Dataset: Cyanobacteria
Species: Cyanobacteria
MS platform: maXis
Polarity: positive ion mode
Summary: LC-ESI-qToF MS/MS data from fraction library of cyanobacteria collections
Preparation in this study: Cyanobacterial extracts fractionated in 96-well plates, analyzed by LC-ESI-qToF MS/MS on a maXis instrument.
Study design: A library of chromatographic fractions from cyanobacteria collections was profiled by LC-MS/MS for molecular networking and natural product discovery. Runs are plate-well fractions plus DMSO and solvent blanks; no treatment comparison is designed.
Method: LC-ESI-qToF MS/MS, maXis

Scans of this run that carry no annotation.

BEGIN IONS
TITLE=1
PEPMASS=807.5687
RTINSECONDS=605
523.324 100
339.293 42
524.321 39
413.266 36
340.292 31
525.336 26
441.297 26
526.336 26
319.167 23
414.272 23
END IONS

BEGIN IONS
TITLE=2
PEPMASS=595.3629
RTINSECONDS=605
122.096 100
236.239 69
576.575 38
593.444 36
391.218 28
303.215 27
359.265 27
593.354 27
180.117 26
577.566 26
END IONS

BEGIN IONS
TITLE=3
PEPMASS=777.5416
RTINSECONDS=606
413.263 100
393.291 64
305.169 50
333.962 50
155.970 44
420.870 43
496.310 42
495.313 39
535.958 37
498.794 36
END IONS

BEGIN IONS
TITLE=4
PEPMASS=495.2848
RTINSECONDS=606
226.953 100
362.930 32
294.938 23
455.125 19
270.312 17
END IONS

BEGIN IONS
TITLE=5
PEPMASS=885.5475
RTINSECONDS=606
495.299 100
413.267 52
591.256 37
496.301 36
592.259 21
531.247 18
494.565 17
226.952 13
609.261 13
477.219 12
END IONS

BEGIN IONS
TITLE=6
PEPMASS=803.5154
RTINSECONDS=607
413.265 100
414.269 21
301.138 17
226.956 8
523.323 7
265.253 4
325.063 4
525.333 4
339.292 4
577.117 4
END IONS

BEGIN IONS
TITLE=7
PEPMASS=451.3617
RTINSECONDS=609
413.266 100
449.292 71
217.105 64
449.241 50
308.132 48
377.330 47
252.871 45
449.187 41
317.964 40
168.058 38
END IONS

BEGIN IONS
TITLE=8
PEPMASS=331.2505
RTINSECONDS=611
329.156 100
129.993 83
153.061 77
158.971 75
241.977 69
329.086 69
135.119 68
305.882 67
329.235 67
318.751 64
END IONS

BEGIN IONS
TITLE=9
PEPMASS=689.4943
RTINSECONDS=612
226.950 100
686.449 66
687.398 66
149.133 52
687.455 50
363.210 48
414.102 48
542.886 48
657.925 48
311.339 45
END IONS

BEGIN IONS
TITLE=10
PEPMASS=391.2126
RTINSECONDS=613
389.253 100
90.984 80
389.312 80
256.969 76
368.791 73
389.178 73
355.779 72
149.021 68
349.226 65
120.085 63
END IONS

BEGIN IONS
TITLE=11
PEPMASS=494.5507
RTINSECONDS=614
226.954 100
362.929 93
242.291 49
166.088 39
427.280 38
426.893 35
312.328 34
226.255 32
492.139 32
428.300 30
END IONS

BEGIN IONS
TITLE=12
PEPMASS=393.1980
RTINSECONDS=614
226.962 100
120.004 95
334.286 95
331.295 88
191.056 84
391.183 82
149.022 73
259.092 73
305.180 64
390.299 64
END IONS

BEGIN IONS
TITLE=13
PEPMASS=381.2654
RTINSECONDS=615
243.940 100
379.309 73
158.967 71
215.072 52
107.971 48
242.935 48
209.039 44
295.125 44
313.252 42
159.969 41
END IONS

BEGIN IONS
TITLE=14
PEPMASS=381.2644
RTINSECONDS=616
379.200 100
226.951 59
235.838 50
183.039 49
239.242 41
126.972 38
245.113 38
107.968 37
252.880 37
265.931 37
END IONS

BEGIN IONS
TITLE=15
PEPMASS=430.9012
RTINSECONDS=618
226.952 100
429.320 22
243.139 14
158.962 13
428.291 12
187.077 11
227.957 10
311.300 8
429.162 7
299.202 6
END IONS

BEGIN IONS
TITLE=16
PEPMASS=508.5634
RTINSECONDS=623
471.108 100
350.198 93
262.898 92
371.169 89
139.070 84
242.138 84
228.238 82
437.244 82
443.441 82
285.142 80
END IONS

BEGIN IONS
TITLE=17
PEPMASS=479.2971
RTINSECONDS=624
432.299 100
391.227 79
433.303 33
392.229 27
417.277 14
418.281 11
477.232 10
441.299 9
449.299 7
477.285 7
END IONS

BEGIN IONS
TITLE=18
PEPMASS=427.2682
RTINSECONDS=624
370.251 100
371.251 35
355.230 31
243.102 29
299.163 22
226.954 19
258.125 17
424.485 16
314.188 12
315.195 11
END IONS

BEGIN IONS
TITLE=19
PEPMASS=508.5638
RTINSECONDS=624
226.950 100
149.029 68
237.018 66
111.041 59
137.136 57
244.105 57
506.561 57
150.124 56
394.991 55
377.284 53
END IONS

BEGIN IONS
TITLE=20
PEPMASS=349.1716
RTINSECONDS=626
347.170 100
310.273 64
347.132 63
211.217 56
146.998 53
347.257 53
280.171 48
END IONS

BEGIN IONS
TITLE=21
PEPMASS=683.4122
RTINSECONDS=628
681.414 100
613.340 94
289.110 70
177.176 65
155.072 62
343.215 60
427.259 59
197.988 58
320.876 58
495.260 58
END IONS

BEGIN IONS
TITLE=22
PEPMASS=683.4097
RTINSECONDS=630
680.478 100
679.482 94
436.223 84
509.496 75
679.452 75
150.124 71
522.590 68
267.086 67
681.412 67
346.785 63
END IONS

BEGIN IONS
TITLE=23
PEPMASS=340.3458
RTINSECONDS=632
190.899 100
296.145 97
156.092 95
279.043 92
326.180 67
END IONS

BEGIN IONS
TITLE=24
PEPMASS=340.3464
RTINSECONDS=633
149.024 100
135.006 53
277.218 52
307.298 50
197.118 48
172.172 47
207.123 46
203.066 45
184.896 43
241.133 43
END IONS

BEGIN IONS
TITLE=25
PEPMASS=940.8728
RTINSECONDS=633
522.599 100
523.598 30
226.953 18
524.602 13
265.960 10
498.907 6
311.929 6
508.551 5
565.212 5
154.060 5
END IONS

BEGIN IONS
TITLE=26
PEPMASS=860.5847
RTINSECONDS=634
441.299 100
522.597 53
442.301 27
226.949 17
315.162 10
443.309 8
312.295 8
523.607 8
459.310 7
459.105 7
END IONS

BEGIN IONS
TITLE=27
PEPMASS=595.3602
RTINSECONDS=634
525.291 100
430.915 93
184.887 88
128.955 70
593.429 63
284.191 62
103.010 60
254.275 60
267.294 60
534.592 59
END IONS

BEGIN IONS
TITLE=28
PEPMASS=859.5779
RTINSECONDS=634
441.298 100
442.301 29
522.598 12
443.311 11
226.950 10
158.963 7
463.164 6
523.591 6
445.832 6
320.877 6
END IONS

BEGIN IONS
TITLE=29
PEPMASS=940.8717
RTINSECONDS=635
522.597 100
523.600 44
226.951 21
430.914 10
265.965 9
634.876 8
275.220 7
520.576 7
431.919 7
529.022 6
END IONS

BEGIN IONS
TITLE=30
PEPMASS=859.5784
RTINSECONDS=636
441.298 100
442.300 41
226.949 10
443.302 9
315.156 8
316.161 5
252.188 4
177.173 4
245.092 4
441.252 4
END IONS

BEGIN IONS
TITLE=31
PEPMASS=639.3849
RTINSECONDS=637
158.969 100
569.301 72
283.270 58
570.306 53
271.084 45
414.954 45
443.870 45
571.346 44
637.585 44
226.968 43
END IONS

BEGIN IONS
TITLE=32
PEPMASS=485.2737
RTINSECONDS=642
441.299 100
442.300 63
482.266 18
226.950 12
443.304 10
483.535 10
483.268 9
441.360 8
482.554 7
423.325 7
END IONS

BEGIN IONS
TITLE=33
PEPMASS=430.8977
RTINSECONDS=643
226.954 100
158.966 16
429.319 15
428.290 7
227.958 5
228.958 4
415.251 3
252.884 3
227.015 3
429.168 3
END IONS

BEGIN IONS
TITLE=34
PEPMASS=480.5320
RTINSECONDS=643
441.300 100
442.301 27
439.282 8
209.054 6
477.311 6
256.295 5
284.302 5
441.010 5
440.296 5
459.309 5
END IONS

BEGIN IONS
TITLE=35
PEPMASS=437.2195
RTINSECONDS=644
434.285 100
141.167 96
374.342 79
188.991 75
200.953 72
234.102 71
371.152 66
301.222 65
184.887 63
375.277 63
END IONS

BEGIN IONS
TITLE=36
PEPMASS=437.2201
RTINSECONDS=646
434.297 100
252.868 57
320.863 56
435.286 56
371.161 43
372.164 37
184.888 35
182.064 33
187.108 33
284.295 31
END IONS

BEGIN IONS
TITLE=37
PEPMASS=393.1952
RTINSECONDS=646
158.964 100
306.893 74
308.886 63
324.923 55
390.251 54
236.035 50
323.208 46
358.223 45
END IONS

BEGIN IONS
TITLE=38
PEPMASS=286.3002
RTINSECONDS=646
257.248 100
258.247 37
275.253 34
284.297 33
284.330 29
167.152 26
149.092 22
139.110 21
130.092 20
246.083 19
END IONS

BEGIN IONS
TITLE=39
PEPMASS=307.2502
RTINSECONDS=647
305.161 100
238.909 3
305.210 3
172.112 2
254.727 2
272.883 2
304.876 2
135.009 2
267.152 2
305.246 2
END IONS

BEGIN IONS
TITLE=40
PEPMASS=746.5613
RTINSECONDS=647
678.602 100
679.601 39
226.951 17
700.581 17
680.601 15
709.382 12
651.895 11
252.871 10
401.319 9
743.425 8
END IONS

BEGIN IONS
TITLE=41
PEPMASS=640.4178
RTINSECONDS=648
243.187 100
311.299 84
362.924 78
363.937 75
226.958 73
283.264 68
336.923 65
489.906 65
240.106 60
265.964 60
END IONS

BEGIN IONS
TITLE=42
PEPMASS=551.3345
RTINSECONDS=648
549.382 100
265.956 88
549.334 77
282.311 57
481.265 57
226.975 53
281.055 53
529.363 53
548.630 51
259.250 49
END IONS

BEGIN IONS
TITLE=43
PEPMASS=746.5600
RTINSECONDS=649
678.597 100
679.602 35
226.950 14
680.604 13
337.190 8
430.910 8
709.436 8
577.399 7
149.127 7
375.927 6
END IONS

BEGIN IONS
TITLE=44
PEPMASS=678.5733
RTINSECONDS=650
430.899 100
226.955 76
676.580 73
375.930 72
663.461 65
676.461 61
135.006 60
576.782 58
675.461 58
268.959 57
END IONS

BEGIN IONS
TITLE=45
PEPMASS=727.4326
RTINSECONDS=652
685.437 100
226.954 86
362.935 53
320.869 49
686.443 42
660.846 40
541.287 40
349.195 37
642.360 33
311.933 32
END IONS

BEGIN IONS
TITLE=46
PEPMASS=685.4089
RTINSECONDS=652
683.437 100
226.956 15
682.395 10
683.581 9
472.306 9
683.109 9
232.136 8
335.078 8
629.570 8
151.036 8
END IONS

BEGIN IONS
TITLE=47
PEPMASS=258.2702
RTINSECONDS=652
256.259 100
240.297 45
110.073 40
176.817 40
256.120 40
230.209 39
256.303 39
189.082 38
149.096 37
197.091 37
END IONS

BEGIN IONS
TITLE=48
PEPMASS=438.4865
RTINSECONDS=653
300.970 100
214.255 94
242.285 94
148.046 69
304.980 67
431.695 61
314.926 56
436.192 56
328.220 55
212.244 54
END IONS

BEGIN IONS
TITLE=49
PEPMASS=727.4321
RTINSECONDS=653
641.368 100
725.447 94
320.870 86
685.434 86
436.920 84
686.445 83
149.098 77
691.889 76
226.968 72
349.207 68
END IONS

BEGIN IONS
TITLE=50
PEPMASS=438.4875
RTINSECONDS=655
371.165 100
214.255 81
165.014 76
373.177 68
226.954 67
435.345 62
273.113 58
215.047 54
426.286 53
420.999 48
END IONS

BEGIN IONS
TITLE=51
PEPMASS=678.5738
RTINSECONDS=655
411.117 100
226.947 98
540.967 97
566.861 97
281.158 93
131.073 91
200.956 90
570.795 90
389.357 88
605.300 88
END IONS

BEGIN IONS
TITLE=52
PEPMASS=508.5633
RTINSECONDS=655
441.299 100
391.165 41
465.313 38
207.006 35
270.319 33
129.991 32
316.802 32
158.972 31
327.203 31
208.107 30
END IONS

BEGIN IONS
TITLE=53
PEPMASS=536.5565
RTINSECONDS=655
284.294 100
226.952 62
455.309 62
534.565 60
430.912 56
489.148 56
268.304 53
258.289 52
267.112 52
447.769 52
END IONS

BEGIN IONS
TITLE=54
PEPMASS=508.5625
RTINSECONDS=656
441.297 100
265.968 36
492.749 30
256.300 28
265.106 27
210.120 27
471.794 26
177.118 24
158.970 23
506.451 23
END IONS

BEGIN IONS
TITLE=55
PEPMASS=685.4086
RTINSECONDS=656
683.432 100
226.949 11
682.435 8
683.565 8
311.290 8
555.364 6
413.310 6
271.094 6
405.179 6
301.179 6
END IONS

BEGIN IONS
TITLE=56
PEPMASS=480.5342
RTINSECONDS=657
441.296 100
442.299 45
439.301 16
363.310 11
443.309 10
476.808 10
459.327 10
135.128 9
228.270 9
411.177 9
END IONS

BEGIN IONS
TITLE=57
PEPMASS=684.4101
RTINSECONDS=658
680.625 100
150.130 93
226.952 71
682.422 67
680.410 62
681.603 60
455.313 51
681.414 50
269.217 49
265.272 48
END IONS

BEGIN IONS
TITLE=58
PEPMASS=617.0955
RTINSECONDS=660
615.376 100
357.068 72
297.078 68
613.334 66
614.745 66
355.069 57
423.939 50
583.345 50
226.952 47
227.047 46
END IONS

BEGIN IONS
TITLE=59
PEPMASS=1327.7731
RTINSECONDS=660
591.259 100
869.552 61
592.260 37
870.564 35
593.269 14
226.955 13
591.358 8
871.562 7
430.910 6
532.245 6
END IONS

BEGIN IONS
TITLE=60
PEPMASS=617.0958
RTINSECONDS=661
614.345 100
370.250 87
297.081 49
357.063 48
573.363 43
615.361 43
615.482 39
613.338 35
426.309 35
314.173 30
END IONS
